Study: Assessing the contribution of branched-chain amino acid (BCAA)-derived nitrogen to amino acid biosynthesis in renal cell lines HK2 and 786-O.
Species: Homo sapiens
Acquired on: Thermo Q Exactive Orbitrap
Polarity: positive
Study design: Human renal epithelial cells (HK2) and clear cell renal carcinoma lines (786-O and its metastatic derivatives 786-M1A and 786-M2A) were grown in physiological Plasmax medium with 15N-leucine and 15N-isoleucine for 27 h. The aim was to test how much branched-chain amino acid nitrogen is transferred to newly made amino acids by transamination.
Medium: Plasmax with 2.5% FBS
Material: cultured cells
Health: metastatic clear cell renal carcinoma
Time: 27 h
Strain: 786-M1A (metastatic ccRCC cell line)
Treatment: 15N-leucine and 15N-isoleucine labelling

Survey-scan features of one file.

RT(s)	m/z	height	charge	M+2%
315	88.050	9.1e4	-	-
316	122.081	1.3e5	-	-
316	145.097	9.3e4	-	-
316	189.123	8.0e4	-	-
318	266.074	1.5e5	-	-
318	123.040	1.0e5	-	-
318	270.180	8.3e4	-	-
318	145.979	8.2e4	-	-
319	105.074	2.9e5	-	-
319	129.102	2.4e5	-	-
319	172.132	1.0e5	-	-
319	430.070	9.4e4	-	-
319	350.986	8.4e4	-	-
320	217.068	2.6e5	-	-
321	158.081	1.5e5	-	-
321	129.138	9.0e4	-	-
323	88.075	6.2e5	-	-
323	98.984	6.0e5	-	-
323	123.055	4.4e5	-	-
323	112.050	2.1e5	-	-
324	126.136	1.1e6	-	-
324	127.050	1.6e5	-	-
324	413.264	1.3e5	-	-
324	274.909	1.2e5	-	-
324	143.156	9.2e4	-	-
325	309.202	3.3e5	-	-
325	168.945	1.5e5	-	-
325	142.164	1.3e5	-	-
325	168.122	9.1e4	-	-
325	202.921	8.3e4	-	-
327	128.953	1.1e6	-	-
327	234.917	2.5e5	-	-
328	128.143	6.0e5	-	-
328	172.169	8.9e4	-	-
329	142.153	9.5e4	-	-
329	348.989	8.5e4	-	-
330	148.096	4.2e5	-	-
330	254.172	9.4e4	-	-
332	129.077	9.4e4	-	-
333	127.139	7.7e5	-	-
333	188.175	9.5e4	-	-
336	98.984	5.6e5	-	-
336	212.127	1.2e5	-	-
336	215.023	8.0e4	-	-
337	203.052	8.8e4	-	-
338	125.130	1.1e6	-	-
338	404.299	1.8e5	-	-
338	400.886	8.2e4	-	-
339	126.131	2.4e5	-	-
339	126.122	1.4e5	-	-
339	210.092	1.4e5	-	-
339	202.042	1.3e5	-	-
341	126.149	1.9e5	-	-
341	112.120	1.4e5	-	-
341	302.146	1.4e5	-	-
341	571.459	9.0e4	-	-
342	446.082	2.2e5	-	-
342	462.145	1.2e5	-	-
342	244.117	9.6e4	-	-
342	188.127	9.3e4	-	-
343	162.049	2.2e5	-	-
343	257.073	2.1e5	-	-
343	207.158	1.7e5	-	-
343	383.216	1.2e5	-	-
343	118.072	1.1e5	-	-
343	220.177	9.5e4	-	-
345	173.091	3.0e5	-	-
345	228.122	1.7e5	-	-
345	126.176	1.5e5	-	-
345	143.081	1.2e5	-	-
345	366.283	8.6e4	-	-
346	159.112	5.7e5	-	-
346	88.075	5.5e5	-	-
346	126.140	5.1e5	-	-
346	203.138	3.9e5	-	-
346	170.099	3.0e5	-	-
346	210.169	1.1e5	-	-
346	126.126	1.1e5	-	-
346	180.101	1.0e5	-	-
346	246.133	8.1e4	-	-
347	194.117	4.1e5	-	-
347	452.136	3.3e5	-	-
347	444.085	2.1e5	-	-
347	228.058	1.3e5	-	-
347	142.086	1.2e5	-	-
347	212.080	9.4e4	-	-
348	454.133	3.6e5	-	-
348	212.064	1.1e5	-	-
348	235.153	1.0e5	-	-
348	245.149	1.0e5	-	-
348	394.188	9.3e4	-	-
350	356.216	8.7e5	-	-
350	127.133	3.6e5	-	-
350	79.124	2.9e5	-	-
350	342.201	1.9e5	-	-
350	237.169	1.2e5	-	-
350	96.080	1.2e5	-	-
350	438.303	1.1e5	-	-
350	333.188	9.1e4	-	-
351	412.349	2.2e5	-	-
